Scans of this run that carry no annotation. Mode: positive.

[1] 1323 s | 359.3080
# ++++ [above 60% of base peak]
71.0840; 85.1008; 95.0855
# +++ [25-60%]
81.0700; 83.0841; 97.0999; 109.1016; 111.1169; 341.3032
# ++ [5-25%]
67.0551; 69.0703; 72.0874; 86.1032; 99.1161; 123.1169; 137.1330; 267.2663; 285.2728

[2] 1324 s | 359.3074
# ++++ [above 60% of base peak]
71.0843; 85.1007; 95.0845
# +++ [25-60%]
81.0684; 97.1013; 109.1013
# ++ [5-25%]
67.0538; 69.0691; 83.0868; 96.0880; 111.1165; 113.1336; 123.1167; 137.1296; 267.2656; 285.2766; 341.3053; 342.3025

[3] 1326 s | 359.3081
# ++++ [above 60% of base peak]
71.0853; 85.0999; 95.0851
# +++ [25-60%]
81.0695; 83.0838; 97.1017; 109.1003; 267.2670; 341.3017
# ++ [5-25%]
67.0537; 69.0670; 86.1031; 99.1158; 111.1189; 123.1157; 249.2534; 268.2897; 285.2749

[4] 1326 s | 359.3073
# ++++ [above 60% of base peak]
71.0850; 85.1012; 95.0857
# +++ [25-60%]
81.0685; 83.0856; 97.1001; 109.1005
# ++ [5-25%]
67.0541; 69.0686; 96.0859; 99.1172; 111.1154; 113.1320; 123.1155; 125.1334; 267.2686; 285.2766; 341.3009

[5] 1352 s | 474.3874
# ++++ [above 60% of base peak]
163.1459
# ++ [5-25%]
83.0863; 95.0839; 107.0848; 109.1005; 135.1133; 147.1173; 164.1485; 201.1590; 202.1661; 203.1783; 204.1799; 219.1758
# + [below 5%]
118.0683; 121.1042; 145.1023; 220.1704; 235.1649

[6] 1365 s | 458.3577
# ++++ [above 60% of base peak]
187.1467; 201.1618
# +++ [25-60%]
93.0702; 95.0855; 107.0861; 121.0995; 131.0848; 133.0999; 145.1008; 159.1178; 161.1335; 205.1561
# ++ [5-25%]
81.0695; 105.0692; 109.0990; 147.1166; 149.1292; 219.1685

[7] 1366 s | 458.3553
# ++++ [above 60% of base peak]
131.0872; 187.1468; 201.1626
# +++ [25-60%]
91.0546; 93.0701; 95.0849; 105.0686; 107.0866; 109.0995; 119.0859; 121.1001; 133.1010; 145.1023; 147.1151; 159.1170; 205.1576
# ++ [5-25%]
79.0528; 175.1474

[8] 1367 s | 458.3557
# ++++ [above 60% of base peak]
119.0859; 145.1008; 187.1477; 201.1656
# +++ [25-60%]
93.0711; 95.0850; 105.0672; 107.0845; 109.1005; 117.0677; 121.1003; 131.0847; 159.1170; 161.1289; 205.1580; 219.1701
# ++ [5-25%]
81.0695; 135.1142

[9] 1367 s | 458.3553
# ++++ [above 60% of base peak]
121.0994; 131.0841; 145.0997; 187.1477; 201.1629; 205.1577
# +++ [25-60%]
81.0687; 93.0688; 95.0835; 105.0699; 107.0853; 119.0857; 133.1007; 135.1145; 147.1170; 159.1143; 188.1491; 202.1666

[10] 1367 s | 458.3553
# ++++ [above 60% of base peak]
131.0852; 145.0995; 159.1150; 187.1484; 201.1646; 205.1575
# +++ [25-60%]
81.0676; 93.0699; 95.0843; 105.0682; 107.0850; 117.0672; 119.0864; 121.0995; 147.1136; 161.1358
# ++ [5-25%]
91.0521; 219.1787

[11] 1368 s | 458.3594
# ++++ [above 60% of base peak]
187.1473; 201.1640; 205.1590
# +++ [25-60%]
81.0686; 93.0688; 95.0843; 107.0838; 109.0995; 119.0860; 121.0995; 131.0876; 145.1012; 147.1161; 159.1163; 161.1306; 202.1675
# ++ [5-25%]
135.1192; 189.1625

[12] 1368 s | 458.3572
# ++++ [above 60% of base peak]
145.1003; 201.1627
# +++ [25-60%]
93.0705; 105.0666; 119.0856; 121.1012; 131.0857; 159.1156; 161.1299; 187.1482; 205.1607
# ++ [5-25%]
81.0685; 95.0854; 117.0694; 133.1001; 175.1487; 189.1618; 202.1609

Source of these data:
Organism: Eremophila ciliata
Acquired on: micrOTOF-Q II
Sample: material: leaf extract; setting: southwestern temperate; phylogenetic clade: h
Data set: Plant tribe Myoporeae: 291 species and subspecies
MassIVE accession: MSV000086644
